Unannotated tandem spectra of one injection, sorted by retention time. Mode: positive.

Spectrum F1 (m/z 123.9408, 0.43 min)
65.8889	386
80.0492	470
83.0600	999
96.0440	487
102.1261	347
103.0123	402
112.0389	430

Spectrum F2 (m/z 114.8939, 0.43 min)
69.0697	531
72.0805	999
74.0962	263
78.1110	269
79.0539	725
96.0806	458

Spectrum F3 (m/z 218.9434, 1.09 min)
53.1994	54
58.8586	47
58.8604	46
59.0858	45
63.1730	51
130.2451	52
136.9398	999
173.4720	149
173.4812	141
191.3924	47

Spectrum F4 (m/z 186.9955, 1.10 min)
71.0156	63
104.9921	999
166.8462	89
173.0876	67

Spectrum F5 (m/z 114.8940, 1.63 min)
72.0805	999
79.0541	859
96.0805	614
97.0394	594

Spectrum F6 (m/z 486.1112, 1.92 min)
68.9985	52
101.0732	58
126.9549	58
209.9489	66
243.0845	104
250.2073	65
308.0671	68
385.1579	999
401.1322	966
475.6858	73

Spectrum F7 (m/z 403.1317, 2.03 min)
69.9346	52
130.1174	65
306.9413	72
403.1307	999

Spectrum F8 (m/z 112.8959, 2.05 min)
83.0559	170
94.0400	193
95.0239	999
102.8847	118
112.8959	131

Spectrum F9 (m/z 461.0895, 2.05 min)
53.9278	45
98.9188	113
110.0711	46
112.8955	57
243.0841	69
321.0857	86
339.0967	95
385.1582	999
401.1314	785
403.1309	238

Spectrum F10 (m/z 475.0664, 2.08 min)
64.0710	44
89.0407	35
97.9169	37
112.8956	812
128.1442	35
133.8861	37
364.1770	36
401.1320	999
417.2687	34
464.8653	36

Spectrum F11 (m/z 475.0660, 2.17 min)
98.0212	45
112.8955	999
114.8929	40
140.1102	33
214.7787	38
215.0460	44
401.1320	964

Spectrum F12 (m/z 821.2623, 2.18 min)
243.0832	54
271.0782	93
373.1213	45
385.1581	801
401.1321	999
423.1131	89
459.0894	437
496.3607	49
778.9739	43
818.3412	44

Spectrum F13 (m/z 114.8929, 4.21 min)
69.0697	364
72.0806	999
79.0540	912
96.0806	637

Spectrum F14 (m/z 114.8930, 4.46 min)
61.0546	285
69.0697	535
70.0649	331
72.0807	999
79.0540	917
96.0805	549
98.0960	313

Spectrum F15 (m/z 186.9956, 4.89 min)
76.9526	44
104.9921	999
180.8606	57

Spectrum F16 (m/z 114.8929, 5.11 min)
68.0493	307
69.0697	279
70.0649	305
72.0806	741
79.0539	999
91.0572	332
96.0806	703
97.0649	313

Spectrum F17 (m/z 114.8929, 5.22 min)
68.0493	507
69.0696	384
72.0805	999
75.0071	269
79.0539	866
87.0109	259
96.0804	879

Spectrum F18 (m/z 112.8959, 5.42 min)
94.0398	179
95.0238	999
96.0805	331
109.0124	99

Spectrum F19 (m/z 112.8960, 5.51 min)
95.0239	999
96.0270	162
96.0804	410

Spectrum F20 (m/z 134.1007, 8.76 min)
50.0610	49
70.0650	374
71.0684	999
117.0737	316

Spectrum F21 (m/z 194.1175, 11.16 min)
60.9875	58
100.9882	50
107.0490	528
135.0437	999
194.1169	711

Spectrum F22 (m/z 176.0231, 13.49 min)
51.1625	60
78.2743	60
94.8591	55
98.9750	120
118.0860	999
120.5312	56
161.2650	57
173.4709	102
173.4801	274

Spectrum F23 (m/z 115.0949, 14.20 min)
72.0807	999
74.0599	66
80.0574	79
98.0960	143
115.0945	406

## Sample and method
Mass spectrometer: Thermo Fusion
Method: positive ion mode
Run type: standard
Material: metabolite standards
Data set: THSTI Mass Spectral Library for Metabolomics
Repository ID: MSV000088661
